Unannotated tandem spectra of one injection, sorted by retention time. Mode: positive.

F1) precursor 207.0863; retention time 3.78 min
```
m=125.991;h=60,
m=154.018;h=54,
m=158.970;h=66,
m=159.040;h=59,
m=165.052;h=68,
m=174.026;h=96,
m=174.054;h=100,
m=174.950;h=60,
m=191.060;h=57,
m=194.053;h=58
```

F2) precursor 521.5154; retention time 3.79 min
```
m=155.124;h=43,
m=183.044;h=44,
m=289.119;h=42,
m=401.913;h=44,
m=424.492;h=49,
m=435.736;h=55,
m=446.852;h=43,
m=492.717;h=46,
m=498.489;h=100,
m=517.110;h=44
```

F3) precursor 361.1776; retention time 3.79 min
```
m=141.048;h=35,
m=148.073;h=37,
m=150.062;h=28,
m=196.072;h=27,
m=204.066;h=100,
m=220.072;h=27,
m=232.125;h=28,
m=302.895;h=42,
m=320.899;h=34,
m=361.181;h=32
```

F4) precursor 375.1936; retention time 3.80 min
```
m=214.083;h=52,
m=232.097;h=100,
m=233.098;h=29,
m=276.891;h=28,
m=294.905;h=53,
m=312.916;h=45,
m=329.283;h=28,
m=336.874;h=32,
m=339.059;h=41,
m=356.885;h=34
```

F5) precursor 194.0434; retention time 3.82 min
```
m=100.994;h=32,
m=124.057;h=32,
m=125.032;h=34,
m=127.032;h=32,
m=134.944;h=100,
m=146.019;h=39,
m=152.957;h=47,
m=159.085;h=35,
m=175.011;h=40,
m=186.934;h=35
```

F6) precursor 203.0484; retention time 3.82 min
```
m=97.993;h=61,
m=116.996;h=48,
m=125.989;h=51,
m=134.941;h=60,
m=142.949;h=50,
m=146.973;h=47,
m=160.967;h=58,
m=180.045;h=100,
m=185.034;h=92,
m=187.010;h=47
```

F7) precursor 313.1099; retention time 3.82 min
```
m=197.101;h=42,
m=207.083;h=76,
m=210.070;h=44,
m=221.099;h=42,
m=225.093;h=100,
m=231.059;h=48,
m=231.084;h=61,
m=249.090;h=40,
m=267.104;h=91,
m=276.913;h=55
```

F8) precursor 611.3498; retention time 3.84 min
```
m=344.172;h=25,
m=345.182;h=23,
m=433.354;h=16,
m=470.268;h=83,
m=471.280;h=17,
m=486.266;h=43,
m=487.268;h=16,
m=591.330;h=16,
m=609.333;h=23,
m=611.349;h=100
```

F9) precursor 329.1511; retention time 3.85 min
```
m=107.054;h=100,
m=161.014;h=60,
m=197.098;h=62,
m=198.913;h=71,
m=225.093;h=64,
m=232.905;h=62,
m=241.086;h=65,
m=262.919;h=60,
m=269.938;h=68,
m=284.902;h=62
```

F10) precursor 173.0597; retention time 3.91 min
```
m=98.956;h=35,
m=103.055;h=75,
m=109.993;h=36,
m=115.972;h=44,
m=119.052;h=31,
m=134.941;h=58,
m=135.940;h=36,
m=138.950;h=100,
m=153.012;h=34,
m=170.021;h=33
```

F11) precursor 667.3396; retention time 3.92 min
```
m=251.133;h=30,
m=349.133;h=29,
m=359.166;h=27,
m=466.240;h=100,
m=467.253;h=54,
m=468.251;h=29,
m=564.524;h=40,
m=635.311;h=36,
m=635.327;h=43,
m=636.323;h=31
```

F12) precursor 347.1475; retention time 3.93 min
```
m=122.096;h=58,
m=126.097;h=100,
m=189.035;h=62,
m=207.034;h=81,
m=221.012;h=56,
m=266.073;h=59,
m=268.083;h=85,
m=272.112;h=55,
m=295.164;h=75,
m=300.160;h=60
```

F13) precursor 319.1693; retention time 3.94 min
```
m=126.093;h=49,
m=148.077;h=68,
m=166.089;h=66,
m=180.100;h=66,
m=186.915;h=38,
m=194.084;h=100,
m=194.120;h=52,
m=225.891;h=38,
m=270.143;h=40,
m=296.918;h=41
```

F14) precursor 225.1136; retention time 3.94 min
```
m=101.950;h=68,
m=120.955;h=68,
m=134.945;h=85,
m=142.933;h=50,
m=142.989;h=60,
m=154.962;h=100,
m=158.971;h=59,
m=165.021;h=51,
m=174.986;h=78,
m=176.978;h=78
```

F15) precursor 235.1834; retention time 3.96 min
```
m=139.039;h=64,
m=142.035;h=62,
m=145.109;h=62,
m=152.914;h=62,
m=159.018;h=79,
m=175.939;h=67,
m=182.071;h=62,
m=191.946;h=100,
m=203.936;h=62,
m=224.061;h=62
```

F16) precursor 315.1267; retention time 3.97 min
```
m=105.071;h=60,
m=123.046;h=100,
m=133.066;h=81,
m=145.065;h=42,
m=168.036;h=32,
m=193.092;h=35,
m=203.069;h=50,
m=229.137;h=39,
m=248.938;h=33,
m=312.937;h=35
```

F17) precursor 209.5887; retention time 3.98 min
```
m=106.964;h=99,
m=145.064;h=64,
m=158.968;h=97,
m=163.080;h=91,
m=166.081;h=83,
m=172.081;h=69,
m=176.983;h=66,
m=184.082;h=100,
m=204.037;h=75,
m=206.052;h=69
```

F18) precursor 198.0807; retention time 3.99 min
```
m=122.947;h=13,
m=140.962;h=57,
m=154.071;h=17,
m=156.964;h=20,
m=158.972;h=100,
m=163.077;h=29,
m=174.976;h=36,
m=175.975;h=14,
m=176.983;h=28,
m=194.997;h=15
```

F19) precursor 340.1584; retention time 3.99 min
```
m=168.103;h=99,
m=178.086;h=100,
m=196.098;h=59,
m=234.073;h=61,
m=252.059;h=90,
m=261.934;h=56,
m=275.181;h=70,
m=278.905;h=65,
m=299.040;h=56,
m=315.168;h=84
```

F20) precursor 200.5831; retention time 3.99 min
```
m=120.953;h=22,
m=122.948;h=26,
m=140.961;h=55,
m=154.070;h=42,
m=158.972;h=99,
m=163.077;h=24,
m=173.972;h=21,
m=176.093;h=24,
m=176.983;h=100,
m=188.042;h=28
```

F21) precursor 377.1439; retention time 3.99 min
```
m=204.035;h=47,
m=217.048;h=32,
m=234.045;h=43,
m=236.065;h=32,
m=240.071;h=38,
m=252.060;h=100,
m=294.905;h=33,
m=312.043;h=34,
m=341.121;h=42,
m=358.893;h=37
```

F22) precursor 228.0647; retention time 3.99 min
```
m=100.960;h=47,
m=126.094;h=96,
m=150.089;h=35,
m=154.071;h=62,
m=163.077;h=69,
m=175.084;h=55,
m=184.084;h=74,
m=195.061;h=36,
m=206.051;h=100,
m=224.064;h=35
```

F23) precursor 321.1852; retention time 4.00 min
```
m=108.082;h=99,
m=126.091;h=49,
m=134.097;h=25,
m=136.077;h=88,
m=137.080;h=27,
m=150.093;h=100,
m=168.105;h=55,
m=178.089;h=32,
m=196.917;h=26,
m=296.918;h=23
```

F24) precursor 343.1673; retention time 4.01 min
```
m=122.072;h=41,
m=126.092;h=60,
m=134.060;h=42,
m=162.975;h=64,
m=163.082;h=42,
m=185.048;h=43,
m=200.071;h=48,
m=218.051;h=100,
m=236.061;h=66,
m=328.201;h=48
```

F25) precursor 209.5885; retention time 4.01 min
```
m=124.976;h=40,
m=133.981;h=65,
m=140.963;h=100,
m=142.992;h=67,
m=145.067;h=39,
m=168.958;h=52,
m=172.969;h=62,
m=176.980;h=53,
m=178.089;h=35,
m=188.958;h=46
```

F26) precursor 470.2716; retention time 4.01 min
```
m=166.086;h=12,
m=180.101;h=18,
m=344.177;h=15,
m=345.184;h=100,
m=346.137;h=11,
m=346.189;h=40,
m=363.164;h=11,
m=370.889;h=10,
m=413.275;h=10,
m=470.269;h=52
```

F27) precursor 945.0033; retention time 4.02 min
```
m=171.115;h=80,
m=448.241;h=100,
m=506.274;h=82,
m=575.901;h=95,
m=621.248;h=79,
m=631.249;h=74,
m=665.354;h=78,
m=801.868;h=82,
m=831.383;h=96,
m=944.994;h=82
```

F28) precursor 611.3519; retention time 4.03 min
```
m=180.101;h=9,
m=301.155;h=10,
m=343.170;h=13,
m=344.175;h=20,
m=468.255;h=100,
m=469.256;h=37,
m=470.264;h=10,
m=593.340;h=89,
m=594.344;h=37,
m=595.348;h=11
```

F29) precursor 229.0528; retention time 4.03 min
```
m=127.055;h=25,
m=128.064;h=47,
m=129.070;h=32,
m=139.055;h=98,
m=140.964;h=29,
m=157.065;h=100,
m=158.065;h=26,
m=172.030;h=27,
m=185.064;h=31,
m=188.040;h=29
```

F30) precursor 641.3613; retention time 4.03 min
```
m=303.173;h=34,
m=343.164;h=23,
m=466.243;h=48,
m=467.227;h=26,
m=484.248;h=100,
m=485.254;h=56,
m=497.651;h=23,
m=498.256;h=35,
m=511.568;h=21,
m=591.322;h=40
```

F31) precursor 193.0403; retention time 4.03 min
```
m=111.057;h=34,
m=127.949;h=41,
m=129.012;h=35,
m=143.009;h=34,
m=152.953;h=50,
m=161.023;h=56,
m=170.025;h=100,
m=172.007;h=37,
m=172.053;h=35,
m=176.984;h=34
```

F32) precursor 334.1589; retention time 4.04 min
```
m=126.092;h=16,
m=182.123;h=12,
m=194.116;h=11,
m=210.116;h=100,
m=211.117;h=23,
m=220.143;h=12,
m=272.887;h=11,
m=284.066;h=11,
m=294.906;h=13,
m=312.920;h=19
```

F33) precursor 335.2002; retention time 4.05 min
```
m=136.076;h=9,
m=137.065;h=10,
m=194.120;h=14,
m=195.087;h=13,
m=210.115;h=100,
m=211.119;h=8,
m=258.884;h=8,
m=276.890;h=10,
m=294.903;h=10,
m=306.911;h=8
```

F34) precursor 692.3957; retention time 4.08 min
```
m=188.107;h=46,
m=212.112;h=47,
m=247.070;h=42,
m=272.069;h=42,
m=414.133;h=41,
m=573.144;h=46,
m=634.187;h=69,
m=671.337;h=44,
m=690.304;h=60,
m=692.395;h=100
```

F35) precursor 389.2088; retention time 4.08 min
```
m=194.070;h=25,
m=204.162;h=25,
m=214.090;h=42,
m=220.081;h=23,
m=227.128;h=25,
m=232.095;h=100,
m=257.081;h=29,
m=295.178;h=24,
m=304.225;h=24,
m=310.898;h=26
```

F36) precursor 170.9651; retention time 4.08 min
```
m=113.961;h=44,
m=115.965;h=61,
m=116.934;h=100,
m=120.945;h=46,
m=132.960;h=42,
m=134.943;h=71,
m=142.988;h=48,
m=152.000;h=57,
m=152.953;h=27,
m=157.014;h=39
```

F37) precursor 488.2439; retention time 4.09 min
```
m=180.105;h=22,
m=185.085;h=13,
m=257.089;h=13,
m=324.103;h=13,
m=333.079;h=13,
m=345.148;h=100,
m=346.147;h=32,
m=351.081;h=13,
m=368.891;h=13,
m=384.116;h=16
```

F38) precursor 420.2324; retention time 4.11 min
```
m=126.092;h=20,
m=130.068;h=5,
m=235.129;h=5,
m=295.148;h=100,
m=296.150;h=28,
m=297.150;h=6,
m=321.112;h=4,
m=368.882;h=5
```

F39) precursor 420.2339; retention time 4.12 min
```
m=126.092;h=12,
m=130.064;h=8,
m=134.097;h=8,
m=187.089;h=7,
m=235.127;h=7,
m=270.103;h=6,
m=282.080;h=6,
m=295.148;h=100,
m=296.151;h=22,
m=331.218;h=8
```

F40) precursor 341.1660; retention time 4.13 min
```
m=167.109;h=70,
m=246.086;h=92,
m=259.944;h=77,
m=266.898;h=96,
m=270.116;h=100,
m=281.078;h=64,
m=284.056;h=65,
m=300.916;h=74,
m=301.078;h=66,
m=330.907;h=69
```

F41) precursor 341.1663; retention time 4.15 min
```
m=126.092;h=100,
m=127.094;h=55,
m=181.060;h=45,
m=225.126;h=49,
m=234.987;h=45,
m=263.130;h=41,
m=271.735;h=41,
m=288.906;h=43,
m=299.908;h=41,
m=320.174;h=42
```

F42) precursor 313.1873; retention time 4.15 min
```
m=118.002;h=17,
m=126.093;h=100,
m=210.116;h=32,
m=236.895;h=16,
m=240.131;h=17,
m=246.070;h=17,
m=269.924;h=23,
m=285.160;h=19,
m=294.922;h=20,
m=300.909;h=16
```

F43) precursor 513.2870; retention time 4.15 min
```
m=102.071;h=30,
m=124.079;h=47,
m=133.088;h=70,
m=166.093;h=100,
m=210.131;h=42,
m=326.161;h=36,
m=434.727;h=34,
m=451.170;h=38,
m=496.174;h=30,
m=511.290;h=45
```

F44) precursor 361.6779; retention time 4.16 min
```
m=126.093;h=91,
m=299.909;h=46,
m=302.892;h=31,
m=319.082;h=35,
m=320.904;h=31,
m=326.158;h=100,
m=326.659;h=57,
m=338.912;h=45,
m=339.150;h=32,
m=340.901;h=29
```

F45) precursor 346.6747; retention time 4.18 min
```
m=126.093;h=100,
m=127.100;h=14,
m=218.049;h=15,
m=236.062;h=20,
m=257.198;h=13,
m=295.099;h=15,
m=295.132;h=32,
m=296.131;h=43,
m=326.163;h=81,
m=326.656;h=31
```

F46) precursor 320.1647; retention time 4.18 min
```
m=126.094;h=85,
m=203.083;h=53,
m=239.177;h=62,
m=257.193;h=60,
m=260.913;h=55,
m=269.140;h=100,
m=280.157;h=57,
m=289.152;h=100,
m=296.918;h=78,
m=310.160;h=58
```

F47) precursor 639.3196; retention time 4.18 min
```
m=126.094;h=20,
m=345.159;h=24,
m=389.148;h=26,
m=390.154;h=20,
m=514.237;h=100,
m=515.236;h=29,
m=530.200;h=25,
m=595.348;h=19,
m=617.324;h=19,
m=639.319;h=47
```

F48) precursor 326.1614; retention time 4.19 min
```
m=126.090;h=71,
m=182.087;h=55,
m=196.110;h=60,
m=246.892;h=52,
m=255.112;h=56,
m=262.931;h=86,
m=271.925;h=52,
m=278.920;h=100,
m=280.168;h=56,
m=291.068;h=56
```

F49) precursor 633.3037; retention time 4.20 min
```
m=126.089;h=23,
m=380.043;h=23,
m=383.129;h=26,
m=402.148;h=26,
m=453.693;h=26,
m=460.791;h=22,
m=482.500;h=24,
m=508.217;h=100,
m=545.852;h=24,
m=633.312;h=40
```

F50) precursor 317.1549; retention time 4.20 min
```
m=120.084;h=58,
m=124.075;h=51,
m=126.089;h=61,
m=151.083;h=51,
m=164.048;h=55,
m=180.950;h=100,
m=198.957;h=58,
m=217.925;h=66,
m=257.016;h=50,
m=280.052;h=64
```

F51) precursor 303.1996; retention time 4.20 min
```
m=105.071;h=59,
m=117.071;h=55,
m=143.087;h=88,
m=159.080;h=74,
m=161.131;h=52,
m=171.123;h=52,
m=197.133;h=100,
m=215.145;h=52,
m=233.896;h=52,
m=239.180;h=67
```

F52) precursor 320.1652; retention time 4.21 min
```
m=117.072;h=40,
m=159.118;h=38,
m=161.131;h=37,
m=199.149;h=91,
m=227.145;h=35,
m=239.183;h=76,
m=257.193;h=100,
m=258.201;h=38,
m=284.891;h=39,
m=285.189;h=51
```

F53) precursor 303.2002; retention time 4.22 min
```
m=97.990;h=44,
m=157.101;h=83,
m=180.107;h=100,
m=199.147;h=69,
m=200.998;h=48,
m=240.909;h=46,
m=257.192;h=63,
m=259.088;h=48,
m=276.178;h=45,
m=291.904;h=45
```

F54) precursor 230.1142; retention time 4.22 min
```
m=97.993;h=100,
m=128.991;h=48,
m=131.092;h=51,
m=156.924;h=51,
m=186.975;h=47,
m=187.045;h=54,
m=202.057;h=45,
m=212.921;h=63,
m=213.942;h=46,
m=221.048;h=50
```

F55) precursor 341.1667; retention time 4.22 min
```
m=172.082;h=75,
m=190.079;h=76,
m=224.923;h=100,
m=245.190;h=80,
m=252.913;h=93,
m=257.128;h=88,
m=269.926;h=78,
m=314.851;h=86,
m=319.082;h=74,
m=319.167;h=74
```

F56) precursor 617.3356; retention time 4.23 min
```
m=187.113;h=41,
m=206.100;h=46,
m=355.247;h=49,
m=458.867;h=41,
m=492.247;h=100,
m=493.267;h=67,
m=494.721;h=51,
m=502.149;h=44,
m=584.294;h=43,
m=617.337;h=73
```

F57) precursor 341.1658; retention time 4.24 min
```
m=227.098;h=64,
m=232.932;h=100,
m=264.940;h=62,
m=274.066;h=56,
m=277.105;h=55,
m=281.993;h=61,
m=286.072;h=55,
m=309.104;h=68,
m=315.915;h=55,
m=320.893;h=91
```

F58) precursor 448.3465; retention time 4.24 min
```
m=128.071;h=39,
m=152.071;h=16,
m=240.112;h=16,
m=260.098;h=17,
m=294.914;h=19,
m=301.102;h=17,
m=347.068;h=18,
m=404.286;h=19,
m=430.337;h=100,
m=431.338;h=38
```

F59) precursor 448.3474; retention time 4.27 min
```
m=156.075;h=34,
m=273.223;h=42,
m=274.226;h=34,
m=292.119;h=25,
m=307.116;h=22,
m=350.883;h=22,
m=430.112;h=22,
m=430.334;h=100,
m=431.339;h=22,
m=444.369;h=22
```

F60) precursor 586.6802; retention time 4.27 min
```
m=168.104;h=54,
m=184.104;h=63,
m=274.069;h=60,
m=299.183;h=100,
m=427.874;h=62,
m=436.226;h=63,
m=482.255;h=76,
m=502.993;h=58,
m=520.840;h=58,
m=552.208;h=58
```
